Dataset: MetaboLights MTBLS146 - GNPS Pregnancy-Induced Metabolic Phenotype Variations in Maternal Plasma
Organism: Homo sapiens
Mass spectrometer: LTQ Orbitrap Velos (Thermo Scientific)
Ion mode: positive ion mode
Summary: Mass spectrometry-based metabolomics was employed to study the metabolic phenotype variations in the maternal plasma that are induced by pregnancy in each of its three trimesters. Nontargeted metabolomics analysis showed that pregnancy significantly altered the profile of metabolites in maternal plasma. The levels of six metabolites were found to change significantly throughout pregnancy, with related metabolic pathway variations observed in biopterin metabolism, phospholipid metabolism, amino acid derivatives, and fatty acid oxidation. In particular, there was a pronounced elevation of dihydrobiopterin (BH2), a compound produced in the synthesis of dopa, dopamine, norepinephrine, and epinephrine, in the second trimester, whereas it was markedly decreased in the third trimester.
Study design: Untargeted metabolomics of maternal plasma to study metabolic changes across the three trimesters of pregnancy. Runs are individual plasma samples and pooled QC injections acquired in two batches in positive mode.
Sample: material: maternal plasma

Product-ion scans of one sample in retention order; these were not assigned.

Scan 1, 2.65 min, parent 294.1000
mz,intensity
160.0647,100
161.0668,51
132.0948,18
248.1207,8
247.1272,7
133.1334,7

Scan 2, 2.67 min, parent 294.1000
mz,intensity
160.0855,100
161.0492,61
132.0995,17
248.1303,10
133.0908,8
247.1207,7

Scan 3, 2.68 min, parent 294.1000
mz,intensity
160.0551,100
161.0346,56
132.0906,16
248.1425,9
133.0671,8
247.1139,8

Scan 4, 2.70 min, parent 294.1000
mz,intensity
160.1074,100
161.0829,49
132.1272,18
248.1360,8
247.1680,8
133.1449,7

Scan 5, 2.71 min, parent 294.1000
mz,intensity
160.1319,100
161.0982,76
132.1184,17
248.1739,11
133.1321,10
247.2104,7

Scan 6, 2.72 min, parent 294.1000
mz,intensity
160.1095,100
161.0601,67
132.0967,17
248.1277,10
133.0942,10
247.1448,7

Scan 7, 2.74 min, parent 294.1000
mz,intensity
160.0740,100
161.1002,59
132.1241,18
248.1654,9
247.1610,8
133.1161,8

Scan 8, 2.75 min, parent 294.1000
mz,intensity
160.0928,100
161.0485,76
132.0922,18
248.1184,12
133.0699,9
247.1170,6

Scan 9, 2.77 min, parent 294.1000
mz,intensity
160.0722,100
161.0848,58
132.1334,19
248.1592,10
133.1092,8
247.1742,7

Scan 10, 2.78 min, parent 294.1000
mz,intensity
160.0888,100
161.0935,50
132.0971,17
248.1432,8
247.1968,8
133.0898,6

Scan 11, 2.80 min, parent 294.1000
mz,intensity
160.1146,100
161.0827,70
132.1291,19
248.2068,11
133.1060,9
247.1953,7

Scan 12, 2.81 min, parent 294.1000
mz,intensity
160.1333,100
161.0638,66
132.1072,19
248.1475,10
133.1145,9
247.1614,7

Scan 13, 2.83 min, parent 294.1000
mz,intensity
160.0597,100
161.0655,52
132.0820,16
247.1133,8
248.1483,7
133.0965,6

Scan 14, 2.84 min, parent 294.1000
mz,intensity
160.1257,100
161.0951,71
132.1481,18
248.1594,12
133.1388,9
247.2108,7

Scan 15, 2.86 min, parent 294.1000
mz,intensity
160.0659,100
161.0651,60
132.1103,18
248.0830,10
133.1036,7
247.1039,7

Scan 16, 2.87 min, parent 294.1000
mz,intensity
160.0687,100
161.0757,58
132.0839,19
248.1162,9
133.0996,7
247.1558,7

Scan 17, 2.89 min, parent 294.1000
mz,intensity
160.0762,100
161.0604,43
132.1169,16
247.1555,8
248.1415,7
133.1096,5

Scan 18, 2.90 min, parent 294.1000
mz,intensity
160.0836,100
161.0627,68
132.1200,18
248.1568,11
133.1186,10
247.1703,7

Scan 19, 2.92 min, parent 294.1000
mz,intensity
160.0427,100
161.0272,64
132.0869,18
248.1169,10
133.0610,7
247.1107,7

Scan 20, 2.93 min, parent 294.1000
mz,intensity
160.0901,100
161.0443,66
132.0851,17
248.1495,10
133.0799,9
247.1249,7

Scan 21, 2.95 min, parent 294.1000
mz,intensity
160.1089,100
161.0741,79
132.1012,18
133.1200,12
248.1661,12
247.1924,6

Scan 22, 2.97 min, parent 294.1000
mz,intensity
160.0468,100
161.0674,76
132.0857,17
248.1327,10
133.0786,10
247.1091,7

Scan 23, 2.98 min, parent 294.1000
mz,intensity
160.0611,100
161.0573,61
132.0956,19
248.1470,9
133.0844,7
247.1490,7

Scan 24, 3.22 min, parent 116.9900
mz,intensity
84.9575,100
99.0515,10
70.0614,10
72.0877,9
71.0924,5
100.0605,3
84.1065,3
73.0722,2
86.0836,2
59.0478,2
87.0496,1
89.0612,1

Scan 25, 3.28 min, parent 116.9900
mz,intensity
84.9510,100
99.0332,11
70.0673,11
72.0679,5
71.0686,5
73.0688,3
84.1093,3
99.9323,2
58.0784,2
89.1052,2
87.0810,1
86.0887,1

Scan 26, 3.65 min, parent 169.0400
mz,intensity
141.0668,100
152.0443,37
151.1806,10
126.0568,8
142.1552,4
123.1357,4
137.1148,3
127.1626,3
153.1300,1

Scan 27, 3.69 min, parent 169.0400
mz,intensity
141.0324,100
152.0007,31
151.0596,10
126.1201,6
127.0285,4
142.0967,3
137.0349,3
125.0611,3
133.1603,2
153.0579,2
150.1958,1

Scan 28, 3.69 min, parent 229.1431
mz,intensity
211.1252,100
147.0565,41
129.1030,36
142.1071,23
193.0772,12
111.0867,7
141.1033,6
83.1192,5
101.1311,3
183.0356,3
170.1795,2
201.1466,2
124.0826,2
197.0449,2
185.0930,1
201.9744,1
187.1609,1
117.1121,1

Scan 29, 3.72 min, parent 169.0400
mz,intensity
141.0461,100
152.0368,33
151.0430,16
126.1485,9
123.1067,8
127.1089,6
137.0488,5
125.1210,4
109.1066,4
142.0516,2
133.1780,2
139.1585,1
153.0056,1

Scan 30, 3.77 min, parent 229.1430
mz,intensity
211.1628,100
147.0824,42
129.1009,38
142.1104,22
193.1538,12
111.0688,7
141.1149,5
183.0446,3
201.0609,3
124.1253,2
197.0521,2
170.1956,2
185.1611,1
199.0255,1
202.0246,1

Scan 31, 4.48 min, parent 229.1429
mz,intensity
211.1555,100
147.0966,43
129.1012,38
193.1393,13
142.1096,11
111.0993,7
141.1423,4
183.0456,4
197.1230,2
185.1909,1
201.0446,1
169.1753,1
187.1627,1

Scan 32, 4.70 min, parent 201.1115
mz,intensity
183.1172,100
129.0436,94
111.1046,31
147.0660,6
101.1063,4
169.0779,3
165.1236,3
153.1584,2
155.0959,2
159.1882,2
173.1248,2
157.0489,2
145.0632,2

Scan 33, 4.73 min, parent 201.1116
mz,intensity
183.1286,100
129.0927,96
111.1049,31
147.0816,7
101.1396,4
165.1338,4
169.0342,4
155.1584,3
157.0335,2
153.0895,2
173.1450,2
159.1613,1
145.1351,1

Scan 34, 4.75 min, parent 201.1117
mz,intensity
129.0766,100
183.0917,99
111.0821,30
147.0732,8
169.0138,5
101.1133,4
155.0045,3
165.1024,3
173.1460,3
157.0111,2
153.1686,2
159.1060,2

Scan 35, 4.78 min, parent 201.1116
mz,intensity
183.1431,100
129.1003,100
111.1271,28
147.1544,6
101.1305,4
169.0345,3
155.0922,2
153.1483,2
165.1491,2
173.1630,2
157.0610,2
159.1705,1

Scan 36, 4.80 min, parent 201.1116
mz,intensity
183.0946,100
129.0676,99
111.1041,29
147.0573,8
169.0188,4
101.0916,4
155.1022,3
165.0679,2
157.0375,2
153.0546,2
173.0738,2
159.0806,1
170.9719,1

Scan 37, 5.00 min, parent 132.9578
mz,intensity
89.0025,100
86.1149,59
87.1219,59
115.1178,19
105.1438,14
88.0606,12
101.1263,11
97.0818,9
91.0502,6
90.0548,5
116.1287,2
102.1389,1
103.0463,1
106.1289,1

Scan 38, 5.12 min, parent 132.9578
mz,intensity
89.0005,100
87.1139,37
115.0209,18
88.0903,11
101.0320,10
97.0950,7
90.0973,3
116.1584,2
119.1126,1
106.1345,1

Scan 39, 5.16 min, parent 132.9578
mz,intensity
88.9720,100
87.1219,32
86.1085,31
115.0170,19
105.0426,14
88.0512,12
101.0764,8
97.0469,7
91.0826,6
73.0658,4
90.0649,4
116.0929,1

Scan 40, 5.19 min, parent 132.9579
mz,intensity
88.9720,100
87.1129,36
105.0918,16
115.0387,15
101.0145,11
88.0336,10
97.0749,6
90.0705,5
91.1062,5
73.0992,3
75.0723,1

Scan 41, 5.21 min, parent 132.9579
mz,intensity
88.9963,100
115.0179,19
105.0768,18
101.0596,11
88.0611,10
97.0724,7
91.0727,6
90.0660,3
116.1370,2
103.0252,1

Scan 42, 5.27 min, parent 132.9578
mz,intensity
89.0105,100
87.1188,29
115.1311,18
105.1016,16
88.0592,10
101.1025,8
97.0630,6
90.0402,5
116.0126,2
75.0814,1

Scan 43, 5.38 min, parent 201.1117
mz,intensity
183.1422,100
129.1029,95
111.0915,29
147.0941,6
169.0376,5
101.1240,4
184.9871,3
155.0183,3
157.0889,2
173.1124,2
165.2156,2
153.1780,2
159.1822,1

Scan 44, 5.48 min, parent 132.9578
mz,intensity
88.9479,100
87.0824,24
114.9806,22
105.0417,20
88.0107,11
101.0312,8
97.0918,7
91.0999,5
90.0195,5
73.0802,3
116.1468,3

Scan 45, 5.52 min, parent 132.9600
mz,intensity
89.0203,100
87.0694,23
86.1149,18
115.1005,18
88.0636,11
101.0448,8
97.0715,6
90.0785,4
103.0980,2

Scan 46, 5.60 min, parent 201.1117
mz,intensity
183.0633,100
129.0280,98
111.0609,27
147.0946,7
168.9688,5
165.0630,2
155.0311,2
173.0595,2
153.1604,2
156.9578,2
184.9344,2
145.0547,1

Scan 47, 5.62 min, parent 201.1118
mz,intensity
183.1227,100
129.0675,95
111.0925,29
147.1186,6
169.0097,6
157.1017,2
155.1692,2
185.0015,2
165.0921,2
153.1708,2
173.1165,2
159.1101,1
145.1638,1

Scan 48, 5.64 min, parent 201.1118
mz,intensity
183.1215,100
129.0567,96
111.1094,29
147.0551,7
169.0263,5
155.0638,2
153.1678,2
165.1293,2
184.9162,2
157.1451,2
173.0885,1
159.1073,1

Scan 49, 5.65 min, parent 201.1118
mz,intensity
183.1311,100
129.0809,96
111.1202,28
147.0606,7
168.9883,5
101.1067,4
155.0236,3
173.1343,3
165.1360,3
185.0043,2
157.0371,2
153.1179,2
145.1085,1
159.1511,1

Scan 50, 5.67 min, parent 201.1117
mz,intensity
129.1076,100
183.1483,98
111.1196,29
147.0952,7
169.0569,5
165.1099,3
157.0867,2
184.9964,2
173.1219,2
159.1260,1
119.1520,1

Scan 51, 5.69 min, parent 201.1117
mz,intensity
183.0746,100
129.0903,98
111.0930,30
147.0894,7
169.0133,5
101.1182,4
165.0996,3
157.0057,3
155.0126,3
184.9893,3
173.0880,2
153.1835,2
159.2086,1
